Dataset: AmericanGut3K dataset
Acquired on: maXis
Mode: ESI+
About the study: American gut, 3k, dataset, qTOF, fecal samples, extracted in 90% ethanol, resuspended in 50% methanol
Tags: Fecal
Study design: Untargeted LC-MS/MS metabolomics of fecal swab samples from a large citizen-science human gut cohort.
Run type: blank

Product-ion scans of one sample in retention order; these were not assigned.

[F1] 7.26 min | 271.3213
peak_mz <- c(85.093, 85.107, 86.106, 95.084, 111.114, 125.129, 156.007, 189.092, 229.236, 243.136, 254.252, 271.319)
relInt <- c(7, 12, 8, 7, 7, 6, 8, 10, 10, 5, 10, 100)

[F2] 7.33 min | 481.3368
peak_mz <- c(89.060, 90.066, 95.086, 102.066, 125.081, 131.070, 133.085, 155.098, 161.088, 175.099, 177.111, 188.102, 221.138, 265.167, 283.178, 283.263, 283.694, 284.266, 285.268, 371.336, 445.044, 479.334)
relInt <- c(24, 2, 5, 3, 1, 2, 19, 5, 2, 2, 14, 2, 5, 4, 2, 100, 2, 19, 4, 2, 1, 8)

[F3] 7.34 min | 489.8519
peak_mz <- c(85.103, 89.061, 95.084, 122.104, 123.118, 124.078, 133.085, 153.085, 171.137, 175.098, 188.105, 199.123, 239.236, 255.233, 281.114, 283.263, 284.266, 385.208, 402.141, 470.301, 487.348, 488.300)
relInt <- c(3, 8, 2, 2, 2, 2, 7, 2, 5, 2, 2, 2, 10, 5, 2, 100, 14, 2, 2, 2, 3, 12)

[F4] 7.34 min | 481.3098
peak_mz <- c(85.101, 87.045, 89.059, 131.072, 133.086, 146.091, 177.111, 179.120, 199.122, 221.138, 239.236, 240.244, 283.181, 283.263, 284.267, 285.269, 309.193, 470.819, 471.320, 478.820, 479.337, 481.308)
relInt <- c(2, 2, 24, 2, 24, 2, 10, 1, 2, 5, 1, 2, 2, 94, 23, 2, 3, 2, 1, 1, 7, 100)

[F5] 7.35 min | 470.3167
peak_mz <- c(82.072, 86.106, 87.041, 89.061, 95.083, 133.084, 135.092, 155.098, 166.067, 166.087, 210.115, 214.805, 221.138, 221.237, 222.134, 232.130, 239.241, 269.185, 283.263, 284.266, 285.269, 467.286)
relInt <- c(4, 3, 3, 23, 3, 12, 4, 3, 3, 5, 5, 3, 4, 3, 3, 5, 4, 3, 100, 25, 5, 5)

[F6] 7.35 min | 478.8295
peak_mz <- c(87.045, 89.060, 109.097, 117.094, 124.080, 133.085, 140.081, 144.079, 151.150, 177.114, 217.097, 221.137, 239.233, 281.807, 283.263, 284.165, 284.261, 307.221, 307.718, 309.191, 470.322, 478.828)
relInt <- c(3, 13, 1, 2, 2, 12, 1, 1, 1, 5, 1, 2, 5, 1, 100, 1, 11, 1, 1, 2, 1, 1)

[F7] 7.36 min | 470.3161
peak_mz <- c(81.068, 83.086, 89.060, 95.086, 99.118, 103.863, 133.087, 149.137, 177.111, 188.102, 221.134, 239.238, 251.146, 283.262, 284.267, 285.266, 329.234, 377.217, 397.246, 443.258, 450.355, 470.321)
relInt <- c(3, 8, 11, 7, 3, 3, 12, 3, 9, 5, 5, 8, 3, 100, 38, 8, 3, 6, 3, 4, 3, 8)

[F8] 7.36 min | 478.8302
peak_mz <- c(80.056, 85.101, 87.042, 89.061, 95.086, 113.047, 123.116, 133.086, 142.094, 161.065, 177.113, 210.114, 221.145, 239.239, 256.233, 276.156, 283.265, 284.267, 285.273, 351.205, 470.313, 473.673)
relInt <- c(3, 2, 3, 13, 2, 2, 3, 16, 2, 3, 10, 3, 2, 5, 2, 2, 100, 18, 3, 3, 4, 2)

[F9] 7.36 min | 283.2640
peak_mz <- c(100.076, 105.070, 117.054, 123.122, 193.192, 240.878, 259.891, 261.170, 267.189, 281.200, 283.265)
relInt <- c(8, 10, 6, 9, 7, 5, 5, 7, 7, 8, 100)

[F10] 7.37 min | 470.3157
peak_mz <- c(81.070, 83.086, 85.102, 87.046, 89.059, 123.116, 133.087, 166.096, 177.113, 221.143, 221.229, 232.129, 239.233, 283.264, 284.265, 285.274, 303.128, 351.201, 352.208, 377.217, 467.309, 470.313)
relInt <- c(4, 3, 2, 3, 7, 5, 2, 3, 5, 2, 2, 2, 5, 100, 18, 3, 3, 5, 2, 3, 2, 8)

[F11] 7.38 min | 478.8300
peak_mz <- c(89.060, 102.068, 133.086, 166.090, 171.136, 175.845, 199.168, 218.111, 219.123, 232.132, 236.090, 239.234, 255.229, 256.230, 283.170, 283.263, 284.267, 329.236, 329.748, 436.437, 459.278, 470.312)
relInt <- c(15, 2, 14, 4, 4, 2, 3, 2, 2, 3, 2, 8, 8, 2, 2, 100, 21, 2, 3, 2, 2, 3)

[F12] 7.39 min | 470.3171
peak_mz <- c(85.100, 89.057, 123.118, 133.085, 134.106, 144.078, 175.097, 177.114, 221.137, 232.127, 238.186, 239.235, 240.237, 283.180, 283.263, 284.262, 292.233, 377.220, 397.268, 444.409, 467.298, 470.322)
relInt <- c(4, 12, 4, 9, 4, 4, 4, 7, 7, 5, 5, 5, 6, 4, 100, 8, 5, 6, 8, 4, 5, 5)

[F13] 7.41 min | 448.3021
peak_mz <- c(81.069, 91.073, 97.103, 103.036, 111.114, 113.099, 133.086, 139.147, 151.095, 151.153, 171.138, 183.172, 185.029, 199.167, 221.223, 239.243, 242.198, 255.230, 268.172, 283.263, 284.261, 329.246)
relInt <- c(6, 5, 6, 7, 6, 10, 8, 5, 5, 6, 11, 9, 5, 6, 7, 22, 6, 23, 7, 100, 16, 5)

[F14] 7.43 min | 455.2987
peak_mz <- c(83.083, 149.129, 177.112, 178.165, 199.169, 209.077, 239.244, 265.179, 276.110, 283.230, 283.263, 284.156, 285.238, 303.298, 306.732, 307.269, 329.235, 396.103, 424.278, 452.290, 452.781, 455.300)
relInt <- c(6, 6, 5, 5, 11, 7, 10, 7, 5, 6, 38, 5, 5, 7, 9, 9, 7, 6, 8, 5, 6, 100)

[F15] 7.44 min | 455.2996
peak_mz <- c(83.085, 109.100, 111.076, 137.131, 160.980, 161.099, 185.132, 199.170, 219.974, 227.182, 235.166, 263.235, 265.147, 272.158, 283.264, 302.187, 334.271, 336.261, 376.217, 395.733, 453.324, 455.296)
relInt <- c(4, 6, 7, 4, 5, 4, 4, 7, 5, 5, 3, 4, 5, 3, 11, 6, 6, 7, 5, 4, 11, 100)

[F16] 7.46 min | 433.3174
peak_mz <- c(98.983, 99.107, 123.118, 126.052, 137.138, 218.026, 255.232, 256.233, 257.236, 276.273, 281.137, 283.265, 284.261, 293.802, 295.261, 296.258, 371.364, 409.231, 417.363, 418.294, 419.248)
relInt <- c(10, 5, 6, 9, 9, 5, 100, 16, 5, 5, 7, 23, 9, 5, 5, 8, 5, 5, 7, 8, 6)

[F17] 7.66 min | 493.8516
peak_mz <- c(80.054, 87.046, 89.060, 101.096, 103.039, 117.093, 124.080, 130.059, 133.083, 134.090, 166.094, 175.133, 177.113, 255.239, 282.982, 283.211, 283.263, 284.267, 285.268, 298.171, 388.280, 477.378)
relInt <- c(2, 3, 7, 2, 2, 2, 2, 2, 3, 2, 3, 4, 5, 3, 2, 4, 100, 15, 7, 3, 2, 12)

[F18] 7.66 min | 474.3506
peak_mz <- c(87.048, 89.059, 133.086, 135.101, 137.012, 137.135, 175.145, 177.110, 188.085, 199.125, 283.263, 284.267, 297.257, 309.177, 309.272, 311.292, 353.215, 363.167, 399.266, 415.263, 471.324, 472.327)
relInt <- c(3, 18, 14, 3, 3, 4, 4, 6, 3, 6, 100, 6, 3, 3, 17, 3, 2, 3, 4, 3, 16, 5)

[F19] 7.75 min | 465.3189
peak_mz <- c(133.085, 152.153, 188.102, 220.967, 223.053, 226.043, 227.214, 257.062, 266.996, 298.270, 299.062, 312.321, 345.279, 346.271, 351.191, 397.833, 405.297, 465.324)
relInt <- c(7, 6, 18, 8, 5, 8, 9, 7, 7, 4, 4, 8, 10, 9, 7, 5, 16, 100)

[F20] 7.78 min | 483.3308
peak_mz <- c(86.065, 87.047, 103.045, 117.088, 161.131, 165.162, 181.205, 233.740, 274.230, 311.293, 435.348, 480.304, 481.205, 481.349, 483.326)
relInt <- c(2, 1, 2, 1, 1, 1, 2, 2, 1, 1, 1, 1, 1, 100, 13)

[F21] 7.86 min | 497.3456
peak_mz <- c(89.060, 111.114, 133.085, 171.137, 172.142, 177.116, 221.144, 227.201, 228.207, 240.203, 272.803, 311.295, 312.295, 375.262, 380.279, 419.247, 477.372, 494.332, 494.572, 495.289, 495.572, 497.339)
relInt <- c(41, 15, 39, 73, 18, 36, 31, 100, 33, 22, 16, 83, 17, 16, 15, 20, 30, 20, 33, 25, 21, 96)

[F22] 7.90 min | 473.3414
peak_mz <- c(79.054, 87.046, 89.060, 109.101, 131.069, 133.084, 134.091, 171.132, 173.157, 177.081, 177.114, 177.157, 199.171, 221.136, 227.199, 265.138, 267.269, 283.251, 311.294, 312.301, 353.215, 471.322)
relInt <- c(3, 5, 25, 4, 2, 15, 4, 3, 3, 3, 19, 3, 4, 5, 13, 3, 8, 4, 100, 26, 5, 4)

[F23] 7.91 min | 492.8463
peak_mz <- c(86.060, 87.044, 89.059, 95.085, 97.099, 124.123, 133.085, 137.135, 155.097, 171.138, 177.113, 221.135, 265.163, 267.269, 268.272, 297.277, 309.197, 310.289, 311.296, 312.299, 313.306, 492.850)
relInt <- c(3, 3, 16, 3, 2, 2, 16, 2, 3, 4, 8, 3, 3, 2, 2, 3, 3, 2, 100, 14, 2, 2)

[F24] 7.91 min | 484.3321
peak_mz <- c(81.073, 89.059, 97.099, 99.117, 109.101, 123.117, 133.086, 177.110, 210.117, 227.197, 267.223, 267.266, 268.269, 311.293, 312.248, 312.296, 343.243, 351.705, 377.213, 378.221, 404.214, 481.354)
relInt <- c(3, 4, 3, 3, 3, 3, 14, 6, 3, 5, 3, 6, 3, 100, 3, 22, 3, 3, 3, 2, 2, 3)

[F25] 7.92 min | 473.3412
peak_mz <- c(83.086, 85.101, 89.060, 117.090, 133.084, 134.090, 143.106, 155.099, 171.139, 175.092, 175.139, 177.112, 221.133, 227.200, 233.785, 254.236, 267.266, 309.188, 311.293, 312.299, 313.298, 471.328)
relInt <- c(3, 3, 31, 2, 33, 2, 2, 2, 3, 2, 2, 13, 5, 3, 2, 2, 2, 2, 100, 20, 2, 6)

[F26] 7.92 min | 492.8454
peak_mz <- c(80.055, 85.101, 89.059, 103.037, 105.054, 124.080, 131.070, 133.086, 137.132, 155.098, 171.136, 177.111, 202.811, 221.139, 227.199, 265.160, 267.264, 297.282, 311.294, 312.297, 327.202, 365.208)
relInt <- c(2, 2, 10, 2, 2, 2, 3, 18, 2, 3, 3, 8, 2, 3, 2, 3, 2, 3, 100, 16, 2, 2)

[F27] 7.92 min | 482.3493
peak_mz <- c(81.070, 83.086, 89.057, 97.102, 111.113, 117.090, 121.101, 123.117, 133.085, 144.076, 166.090, 171.136, 177.112, 199.129, 221.144, 239.154, 267.264, 311.294, 312.303, 463.397, 480.303, 480.419)
relInt <- c(4, 3, 8, 4, 3, 2, 3, 3, 15, 3, 4, 3, 5, 4, 2, 3, 5, 100, 13, 7, 6, 5)

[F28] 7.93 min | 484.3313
peak_mz <- c(89.059, 97.101, 115.110, 123.117, 133.085, 166.093, 169.197, 171.137, 178.117, 210.121, 233.178, 249.266, 267.267, 268.271, 311.296, 312.298, 313.308, 333.186, 351.200, 377.215, 464.399, 481.356)
relInt <- c(14, 4, 2, 3, 2, 6, 2, 2, 2, 2, 2, 4, 6, 2, 100, 27, 3, 2, 3, 2, 2, 5)

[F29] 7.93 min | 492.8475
peak_mz <- c(89.060, 96.092, 131.073, 133.085, 134.085, 153.162, 155.098, 177.109, 199.119, 267.270, 273.188, 283.187, 283.257, 297.281, 306.706, 311.294, 312.298, 313.304, 339.221, 343.753, 477.363, 485.303)
relInt <- c(18, 5, 3, 7, 3, 3, 6, 7, 4, 5, 4, 4, 3, 6, 3, 100, 22, 7, 4, 3, 3, 4)

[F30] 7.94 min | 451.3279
peak_mz <- c(81.068, 87.043, 89.058, 95.087, 98.985, 102.067, 109.106, 123.115, 133.087, 171.139, 177.113, 183.169, 221.135, 227.207, 265.142, 267.273, 268.265, 311.260, 311.296, 312.301, 313.277, 353.216)
relInt <- c(4, 11, 15, 8, 8, 3, 4, 5, 27, 8, 11, 7, 6, 8, 3, 8, 5, 8, 100, 26, 7, 4)
